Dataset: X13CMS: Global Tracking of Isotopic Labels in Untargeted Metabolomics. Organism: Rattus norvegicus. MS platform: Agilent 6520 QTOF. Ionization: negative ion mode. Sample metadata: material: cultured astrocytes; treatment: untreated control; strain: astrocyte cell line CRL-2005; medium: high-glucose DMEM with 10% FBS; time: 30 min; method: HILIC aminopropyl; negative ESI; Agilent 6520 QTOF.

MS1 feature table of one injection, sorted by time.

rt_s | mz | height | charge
573 | 333.101 | 9.8e3 | -
573 | 377.147 | 7.3e3 | -
573 | 476.175 | 3.4e3 | -
574 | 258.074 | 3.1e3 | -
575 | 281.143 | 6.1e3 | -
575 | 170.997 | 4.0e3 | -
575 | 348.142 | 3.7e3 | -
575 | 258.982 | 2.6e3 | -
577 | 157.031 | 3.4e3 | -
577 | 280.089 | 2.4e3 | -
578 | 169.069 | 2.6e3 | -
580 | 215.138 | 2.7e3 | -
582 | 297.135 | 8.0e3 | -
582 | 404.148 | 3.9e3 | -
582 | 270.063 | 3.5e3 | -
582 | 387.137 | 2.4e3 | -
589 | 332.092 | 3.6e3 | -
590 | 355.067 | 5.1e3 | -
590 | 243.064 | 2.4e3 | -
591 | 157.029 | 3.3e3 | -
591 | 226.071 | 3.1e3 | -
591 | 262.097 | 3.0e3 | -
591 | 247.161 | 2.4e3 | -
592 | 173.019 | 6.4e3 | -
592 | 388.189 | 2.4e3 | -
593 | 135.045 | 1.1e4 | -
593 | 110.976 | 2.8e3 | -
593 | 267.077 | 2.4e3 | -
595 | 298.148 | 4.9e3 | -
595 | 324.134 | 4.1e3 | -
595 | 156.003 | 2.8e3 | -
596 | 269.145 | 5.2e3 | -
596 | 330.123 | 3.9e3 | -
597 | 362.119 | 4.5e3 | -
597 | 158.033 | 2.8e3 | -
597 | 44.999 | 2.6e3 | -
597 | 354.120 | 2.4e3 | -
599 | 233.062 | 2.7e3 | -
600 | 286.103 | 2.6e3 | -
602 | 276.082 | 3.0e3 | -
603 | 247.078 | 3.9e3 | -
605 | 200.080 | 6.4e3 | -
605 | 213.078 | 4.7e3 | -
605 | 227.199 | 3.2e3 | -
607 | 145.032 | 6.9e3 | -
608 | 198.074 | 9.9e3 | -
608 | 236.092 | 3.7e3 | -
609 | 323.106 | 3.5e3 | -
609 | 315.145 | 3.2e3 | -
609 | 337.121 | 2.5e3 | -
610 | 242.050 | 7.3e3 | -
610 | 320.085 | 2.5e3 | -
611 | 263.068 | 4.5e3 | -
611 | 254.035 | 2.6e3 | -
611 | 419.120 | 2.6e3 | -
612 | 380.150 | 3.8e3 | -
613 | 331.121 | 5.2e3 | -
613 | 289.093 | 3.3e3 | -
614 | 356.110 | 9.8e3 | -
614 | 256.134 | 3.1e3 | -
615 | 281.139 | 2.4e3 | -
616 | 202.113 | 6.4e3 | -
616 | 346.131 | 6.0e3 | -
616 | 101.056 | 4.4e3 | -
616 | 338.106 | 3.0e3 | -
616 | 337.116 | 2.7e3 | -
617 | 247.074 | 3.9e3 | -
619 | 294.085 | 5.2e3 | -
619 | 254.033 | 2.5e3 | -
620 | 177.029 | 7.6e3 | -
620 | 309.120 | 3.4e3 | -
621 | 213.075 | 4.2e3 | -
621 | 288.102 | 3.6e3 | -
622 | 230.047 | 5.0e3 | -
622 | 286.100 | 2.5e3 | -
623 | 297.124 | 6.3e3 | -
623 | 338.107 | 2.5e3 | -
625 | 363.101 | 8.2e3 | -
625 | 330.116 | 7.1e3 | -
625 | 313.121 | 3.3e3 | -
626 | 188.036 | 5.1e3 | -
626 | 276.078 | 3.2e3 | -
628 | 329.116 | 8.5e3 | -
628 | 352.143 | 5.6e3 | -
628 | 396.100 | 3.6e3 | -
628 | 321.074 | 3.1e3 | -
629 | 332.151 | 3.7e3 | -
630 | 376.136 | 4.7e3 | -
630 | 404.138 | 4.1e3 | -
630 | 320.080 | 3.7e3 | -
630 | 214.060 | 3.0e3 | -
631 | 151.046 | 3.6e3 | -
632 | 337.120 | 2.7e3 | -
633 | 213.069 | 3.7e3 | -
634 | 297.133 | 5.8e3 | -
634 | 247.071 | 3.1e3 | -
636 | 286.099 | 2.6e3 | -
637 | 289.100 | 3.0e3 | -
637 | 343.148 | 2.6e3 | -
638 | 233.149 | 9.1e3 | -
